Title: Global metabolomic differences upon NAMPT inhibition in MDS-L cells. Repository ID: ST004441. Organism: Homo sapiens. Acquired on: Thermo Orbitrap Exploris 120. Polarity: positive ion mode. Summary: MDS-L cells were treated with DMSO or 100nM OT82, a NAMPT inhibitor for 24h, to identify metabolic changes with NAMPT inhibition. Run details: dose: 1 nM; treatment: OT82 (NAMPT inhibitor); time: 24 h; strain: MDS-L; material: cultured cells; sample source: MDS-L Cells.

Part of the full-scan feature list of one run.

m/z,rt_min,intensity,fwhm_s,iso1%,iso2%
130.522,4.16,2.5e5,4,-,-
271.894,4.16,5.6e4,1,-,-
127.457,4.16,5.2e4,4,-,-
135.945,4.16,4.8e4,3,-,-
272.902,4.16,4.5e4,1,-,-
130.979,4.16,4.4e4,5,-,-
173.001,4.16,4.0e4,2,-,-
299.913,4.17,2.2e5,16,-,-
128.951,4.17,1.3e5,21,-,-
100.513,4.17,6.4e4,4,-,-
225.987,4.17,4.7e4,2,-,-
254.916,4.17,4.3e4,3,-,-
326.937,4.17,3.8e4,7,-,-
317.900,4.17,3.4e4,2,-,-
91.028,4.17,1.6e5,15,-,-
200.991,4.17,1.2e5,12,-,-
143.959,4.17,1.2e5,3,-,-
306.892,4.17,7.8e4,9,-,-
120.089,4.17,5.9e4,4,-,-
98.500,4.17,3.3e4,4,-,-
148.472,4.17,3.0e4,4,-,-
172.996,4.18,1.1e5,13,-,-
175.977,4.18,7.8e4,9,-,-
173.956,4.18,5.1e4,14,-,-
318.792,4.18,4.1e4,2,-,-
204.967,4.18,2.3e5,18,-,-
98.016,4.18,1.1e5,2,-,-
110.009,4.18,6.7e4,4,-,-
135.970,4.18,6.6e4,6,-,-
119.517,4.18,5.1e4,5,-,-
163.046,4.18,5.0e4,3,-,-
197.992,4.19,1.3e5,12,-,-
140.041,4.19,6.6e4,3,-,-
69.495,4.19,6.5e4,3,-,-
72.937,4.19,6.5e4,7,-,-
249.957,4.19,6.2e4,8,-,-
112.022,4.19,6.2e4,2,-,-
96.011,4.19,5.7e4,2,-,-
105.520,4.19,3.8e5,2,-,-
169.977,4.19,1.7e5,18,-,-
97.992,4.19,5.4e4,8,-,-
170.469,4.19,4.9e4,10,-,-
155.070,4.19,4.9e4,3,-,-
178.086,4.19,4.9e4,5,-,-
357.952,4.19,4.3e4,3,-,-
98.524,4.19,4.2e4,7,-,-
149.988,4.20,2.3e5,6,-,-
159.962,4.20,2.1e5,19,-,-
177.974,4.20,5.7e4,8,-,-
94.003,4.20,4.8e4,5,-,-
87.506,4.20,4.4e4,5,-,-
132.066,4.20,4.2e4,3,-,-
238.463,4.20,3.9e4,3,-,-
272.902,4.20,3.5e4,4,-,-
286.892,4.20,3.2e4,2,-,-
112.976,4.20,3.1e4,2,-,-
173.989,4.20,1.5e5,10,-,-
96.011,4.20,7.5e4,3,-,-
261.465,4.20,7.0e4,2,-,-
106.520,4.20,6.1e4,4,-,-
146.973,4.20,5.2e4,4,-,-
194.118,4.20,4.5e4,3,-,-
69.070,4.20,4.5e4,4,-,-
124.978,4.20,3.8e4,9,-,-
109.524,4.21,1.9e5,4,-,-
101.012,4.21,8.4e4,7,-,-
135.081,4.21,4.1e4,4,-,-
213.983,4.21,3.3e4,6,-,-
217.998,4.21,1.5e5,15,-,-
133.975,4.21,1.0e5,5,-,-
117.935,4.21,9.5e4,16,-,-
114.092,4.21,4.5e4,7,-,-
248.902,4.21,4.4e4,6,-,-
147.984,4.21,3.8e4,2,-,-
137.483,4.21,3.0e4,3,-,-
112.022,4.22,6.4e4,3,-,-
606.921,4.22,5.7e4,10,-,-
102.533,4.22,5.4e4,5,-,-
224.465,4.22,5.1e4,5,-,-
179.991,4.22,4.9e4,7,-,-
78.500,4.22,4.7e4,2,-,-
179.064,4.22,3.1e4,2,-,-
114.066,4.22,2.9e4,2,-,-
149.956,4.22,1.5e5,10,-,-
143.959,4.22,9.9e4,6,-,-
189.008,4.22,5.8e4,12,-,-
103.039,4.22,5.2e4,2,-,-
175.492,4.22,4.4e4,1,-,-
251.929,4.22,4.3e4,1,-,-
101.020,4.22,3.8e4,2,-,-
89.011,4.23,1.1e5,4,-,-
317.900,4.23,3.8e4,10,-,-
296.860,4.23,3.6e4,3,-,-
114.972,4.23,4.1e5,12,-,-
217.003,4.23,9.1e4,20,-,-
101.010,4.23,7.6e4,6,-,-
177.975,4.23,5.8e4,4,-,-
311.453,4.23,4.3e4,7,-,-
189.980,4.23,4.0e4,3,-,-
326.920,4.23,3.7e4,2,-,-
112.040,4.23,3.3e4,1,-,-
128.971,4.24,8.0e4,13,-,-
278.897,4.24,4.6e4,16,-,-
173.980,4.24,3.6e4,12,-,-
304.892,4.24,3.7e5,25,-,-
190.004,4.24,9.3e4,18,-,-
100.932,4.24,5.5e4,12,-,-
159.958,4.24,4.1e4,1,-,-
144.999,4.24,3.9e4,6,-,-
199.975,4.24,3.5e4,3,-,-
149.953,4.24,3.3e4,2,-,-
130.979,4.24,3.3e4,1,-,-
100.014,4.24,2.0e5,12,-,-
172.993,4.24,8.7e4,3,-,-
110.009,4.24,5.0e4,2,-,-
145.930,4.24,4.7e4,4,-,-
345.894,4.24,4.6e4,9,-,-
131.162,4.24,3.8e4,2,-,-
90.055,4.24,3.1e4,1,-,-
173.081,4.24,3.0e4,1,-,-
112.520,4.25,2.0e5,10,-,-
83.039,4.25,6.2e4,8,-,-
163.491,4.25,4.3e4,6,-,-
295.871,4.25,3.7e4,4,-,-
161.494,4.25,3.7e4,4,-,-
149.978,4.25,3.4e4,6,-,-
184.989,4.25,3.1e4,3,-,-
190.979,4.25,5.7e4,8,-,-
173.001,4.25,5.2e4,10,-,-
299.258,4.25,4.2e4,13,-,-
74.531,4.25,4.2e4,6,-,-
179.493,4.25,3.6e4,2,-,-
356.863,4.25,3.4e4,2,-,-
119.517,4.26,4.2e4,2,-,-
160.097,4.26,4.1e4,3,-,-
391.285,4.26,3.9e4,4,-,-
69.495,4.26,3.5e4,4,-,-
186.993,4.26,1.5e5,20,-,-
98.016,4.26,1.2e5,3,-,-
131.967,4.26,3.7e4,2,-,-
260.924,4.26,3.3e4,4,-,-
181.988,4.27,1.0e5,9,-,-
113.029,4.27,4.6e4,2,-,-
102.553,4.27,4.1e4,10,-,-
331.916,4.27,3.6e4,2,-,-
92.014,4.27,3.3e4,2,-,-
147.984,4.27,3.0e4,3,-,-
119.517,4.28,4.6e4,6,-,-
112.976,4.28,3.6e4,9,-,-
69.495,4.28,3.4e4,4,-,-
114.066,4.28,3.0e4,4,-,-
184.986,4.28,5.0e5,1,-,-
145.990,4.28,3.2e4,1,-,-
159.958,4.28,3.2e4,5,-,-
78.500,4.28,5.0e4,2,-,-
233.470,4.28,4.7e4,6,-,-
224.465,4.28,4.3e4,5,-,-
204.088,4.28,3.7e4,2,-,-
179.064,4.28,3.5e4,4,-,-
194.982,4.28,3.5e4,19,-,-
69.070,4.28,3.4e4,2,-,-
163.133,4.28,3.2e4,5,-,-
174.977,4.29,9.3e4,19,-,-
206.938,4.29,5.3e4,6,-,-
365.193,4.29,3.2e4,6,-,-
187.096,4.29,3.1e4,3,-,-
87.044,4.29,2.9e4,6,-,-
99.011,4.29,3.6e5,11,-,-
113.029,4.29,6.9e4,2,-,-
103.039,4.29,5.8e4,4,-,-
203.971,4.29,3.3e4,4,-,-
131.967,4.30,3.7e4,2,-,-
207.985,4.30,3.5e4,2,-,-
78.999,4.30,9.6e4,3,-,-
129.066,4.30,3.5e4,6,-,-
113.518,4.30,3.4e4,4,-,-
170.961,4.30,3.1e4,18,-,-
318.908,4.31,5.1e4,14,-,-
159.006,4.31,4.1e4,8,-,-
170.985,4.31,3.1e4,4,-,-
119.029,4.32,9.3e4,1,-,-
249.957,4.32,4.2e4,4,-,-
110.009,4.32,4.0e4,12,-,-
170.081,4.32,3.8e4,13,-,-
288.891,4.32,3.6e4,1,-,-
224.128,4.32,3.0e4,2,-,-
98.016,4.32,1.0e5,3,-,-
249.593,4.32,5.6e4,6,-,-
100.513,4.32,4.7e4,8,-,-
363.790,4.32,4.6e4,3,-,-
213.983,4.32,3.1e4,2,-,-
143.959,4.33,7.6e4,3,-,-
339.860,4.33,4.8e4,8,-,-
179.493,4.33,3.1e4,3,-,-
100.033,4.33,3.1e4,2,-,-
133.975,4.33,7.4e4,4,-,-
74.032,4.33,3.1e4,4,-,-
119.029,4.33,1.2e5,1,-,-
98.016,4.33,1.1e5,1,-,-
101.012,4.33,9.3e4,8,-,-
159.113,4.33,5.0e4,8,-,-
449.294,4.33,3.0e4,5,-,-
391.284,4.33,2.9e4,5,-,-
181.996,4.34,6.6e4,4,-,-
78.500,4.34,3.6e4,6,-,-
163.133,4.34,3.0e4,29,-,-
156.991,4.34,2.8e5,2,-,-
188.458,4.34,4.8e4,4,-,-
119.536,4.34,4.3e4,6,-,-
96.011,4.34,3.3e4,5,-,-
87.505,4.34,2.9e4,3,-,-
119.029,4.35,1.4e5,4,-,-
113.029,4.35,8.3e4,1,-,-
275.960,4.35,5.1e4,6,-,-
149.953,4.35,3.8e4,13,-,-
105.520,4.35,2.5e5,2,-,-
264.873,4.35,3.4e4,2,-,-
90.507,4.36,4.6e5,2,-,-
115.964,4.36,3.9e5,16,-,-
172.996,4.36,7.8e4,6,-,-
87.506,4.36,3.7e4,4,-,-
289.889,4.36,3.5e4,21,-,-
168.066,4.36,3.5e4,2,-,-
185.989,4.36,3.5e4,6,-,-
363.790,4.36,3.2e4,11,-,-
131.968,4.36,3.4e4,9,-,-
99.514,4.37,9.4e4,7,-,-
203.085,4.37,1.9e5,20,16,-
196.997,4.37,4.2e4,7,-,-
143.070,4.37,3.2e4,2,-,-
301.474,4.38,5.5e4,5,-,-
112.021,4.38,4.2e4,4,-,-
127.039,4.38,3.5e5,21,-,-
156.991,4.38,2.5e5,1,-,-
99.515,4.38,5.9e4,3,-,-
179.064,4.38,2.9e4,16,-,-
121.065,4.38,2.5e5,13,-,-
98.016,4.38,9.0e4,2,-,-
247.468,4.38,4.1e4,6,-,-
98.501,4.38,3.4e4,3,-,-
70.013,4.39,2.2e5,5,-,-
143.959,4.39,8.0e4,3,-,-
113.030,4.39,6.6e4,7,-,-
106.022,4.39,3.8e4,5,-,-
248.901,4.39,3.7e4,2,-,-
156.102,4.39,3.1e4,4,-,-
112.520,4.39,1.4e5,5,-,-
184.986,4.40,4.9e5,3,-,-
243.159,4.40,3.1e4,2,-,-
69.495,4.40,3.8e4,4,-,-
133.975,4.41,5.5e4,6,-,-
224.949,4.41,3.7e4,13,-,-
86.060,4.41,3.7e4,11,-,-
171.100,4.41,3.1e4,4,-,-
105.520,4.41,2.8e5,4,-,-
156.991,4.42,2.4e5,4,-,-
143.959,4.42,7.1e4,3,-,-
181.996,4.42,6.8e4,7,-,-
74.531,4.42,4.0e4,6,-,-
97.534,4.42,3.3e4,3,-,-
119.029,4.42,1.2e5,3,-,-
84.960,4.42,3.3e4,3,-,-
145.986,4.42,3.1e4,2,-,-
184.986,4.42,4.5e5,2,-,-
96.515,4.42,4.0e4,3,-,-
78.500,4.42,3.9e4,6,-,-
299.258,4.43,3.9e4,8,-,-
111.044,4.43,2.9e4,3,-,-
275.960,4.44,3.8e4,9,-,-
606.921,4.44,3.6e4,10,-,-
119.536,4.44,3.7e4,5,-,-
101.012,4.45,7.0e4,3,-,-
184.986,4.45,4.1e5,2,-,-
89.011,4.45,7.2e4,5,-,-
593.158,4.45,3.3e4,5,-,-
359.819,4.45,3.1e4,6,-,-
153.091,4.45,3.1e4,5,-,-
98.016,4.46,8.7e4,3,-,-
179.493,4.46,3.6e4,2,-,-
102.553,4.46,3.4e4,7,-,-
194.118,4.46,3.3e4,1,-,-
129.066,4.46,3.1e4,9,-,-
172.996,4.47,5.5e4,5,-,-
610.185,4.47,3.2e4,4,-,-
173.980,4.47,2.9e4,7,-,-
112.520,4.47,9.3e4,2,-,-
247.468,4.47,3.0e4,2,-,-
519.139,4.47,3.2e4,11,-,-
115.050,4.47,3.2e4,7,-,-
184.986,4.48,4.0e5,3,7,-
94.045,4.48,3.3e5,9,-,-
156.991,4.48,2.3e5,2,-,-
112.021,4.48,4.6e4,5,-,-
119.029,4.48,1.0e5,3,-,-
87.506,4.48,5.5e4,5,-,-
221.154,4.48,3.1e4,6,-,-
183.102,4.48,3.1e4,15,-,-
98.016,4.49,8.3e4,2,-,-
122.964,4.49,3.5e4,11,-,-
70.013,4.49,2.9e5,6,-,-
112.520,4.49,8.6e4,4,-,-
176.950,4.49,3.6e4,4,-,-
290.913,4.50,3.0e4,4,-,-
138.495,4.50,4.5e4,4,-,-
84.960,4.51,3.0e4,10,-,-
156.991,4.51,1.6e5,4,-,-
119.029,4.51,1.1e5,1,-,-
101.011,4.52,6.3e4,5,-,-
78.500,4.52,4.2e4,2,-,-
67.996,4.52,3.9e4,2,-,-
181.996,4.52,4.7e4,2,-,-
69.994,4.53,3.6e4,17,-,-
100.513,4.54,4.2e4,12,-,-
172.996,4.54,4.0e4,4,-,-
69.495,4.54,3.2e4,3,-,-
391.284,4.54,3.0e4,10,-,-
139.075,4.54,3.0e4,6,-,-
92.006,4.54,3.0e4,2,-,-
87.506,4.55,4.1e4,6,-,-
249.957,4.55,3.1e4,4,-,-
119.029,4.55,9.3e4,2,-,-
143.959,4.56,7.6e4,2,-,-
98.016,4.56,6.4e4,2,-,-
113.029,4.56,4.8e4,5,-,-
306.892,4.56,3.3e4,19,-,-
112.520,4.56,6.8e4,4,-,-
172.996,4.56,4.2e4,5,-,-
156.991,4.57,1.9e5,4,-,-
100.014,4.58,1.8e5,12,-,-
101.012,4.58,7.2e4,5,-,-
119.029,4.59,8.8e4,1,-,-
290.913,4.59,3.7e4,2,-,-
170.985,4.59,2.9e4,17,-,-
135.970,4.59,2.9e4,16,-,-
78.500,4.60,4.5e4,2,-,-
94.012,4.60,3.0e4,4,-,-
98.016,4.60,7.8e4,5,-,-
143.959,4.60,7.4e4,2,-,-
79.997,4.60,3.9e4,3,-,-
89.003,4.60,3.2e4,11,-,-
91.025,4.60,3.0e4,4,-,-
238.431,4.61,3.8e4,4,-,-
90.028,4.61,3.0e4,2,-,-
119.029,4.61,8.2e4,3,-,-
143.959,4.62,6.9e4,3,-,-
177.974,4.62,3.9e4,6,-,-
259.402,4.62,3.3e4,5,-,-
96.515,4.62,3.1e4,6,-,-
159.006,4.63,2.9e4,2,-,-
101.012,4.64,6.9e4,2,-,-
191.001,4.64,3.1e4,5,-,-
69.495,4.64,3.1e4,4,-,-
133.068,4.64,3.0e4,4,-,-
93.034,4.64,2.9e4,3,-,-
115.964,4.65,2.2e5,2,-,-
176.950,4.65,3.1e4,6,-,-
68.993,4.65,4.6e5,6,-,-
98.016,4.65,7.7e4,12,-,-
172.995,4.65,3.5e4,9,-,-
115.964,4.66,2.1e5,4,-,-
119.029,4.66,8.6e4,6,-,-
113.030,4.66,6.1e4,8,-,-
72.937,4.66,3.5e4,4,-,-
593.158,4.66,3.2e4,18,-,-
289.889,4.66,3.1e4,8,-,-
110.009,4.67,3.0e4,9,-,-
181.996,4.67,4.0e4,3,-,-
363.790,4.67,3.1e4,6,-,-
249.957,4.68,3.3e4,5,-,-
177.975,4.68,3.2e4,14,-,-
101.012,4.69,5.2e4,3,-,-
143.959,4.69,8.1e4,3,-,-
86.060,4.69,3.7e4,12,-,-
181.996,4.70,3.4e4,2,-,-
140.070,4.70,3.0e4,3,-,-
78.500,4.70,3.4e4,5,-,-
172.996,4.70,3.0e4,12,-,-
221.941,4.71,3.0e4,23,-,-
252.886,4.71,3.7e4,2,-,-
126.055,4.72,1.4e5,34,-,-
115.050,4.73,3.5e4,9,-,-
92.014,4.73,3.3e4,4,-,-
166.086,4.73,3.1e4,12,-,-
93.034,4.73,3.1e4,2,-,-
158.972,4.73,3.1e4,5,-,-
87.506,4.74,5.6e4,4,-,-
79.997,4.74,3.1e4,4,-,-
68.993,4.74,4.9e5,1,-,-
190.993,4.74,2.9e4,7,-,-
181.996,4.74,4.3e4,2,-,-
264.873,4.74,3.0e4,12,-,-
115.964,4.75,2.2e5,2,-,-
143.959,4.75,8.9e4,4,-,-
68.993,4.76,3.9e5,2,-,-
119.029,4.76,9.3e4,5,-,-
139.050,4.76,3.4e4,2,-,-
302.896,4.76,3.1e4,4,-,-
143.959,4.77,7.5e4,2,-,-
78.500,4.77,3.2e4,3,-,-
89.002,4.77,3.1e4,5,-,-
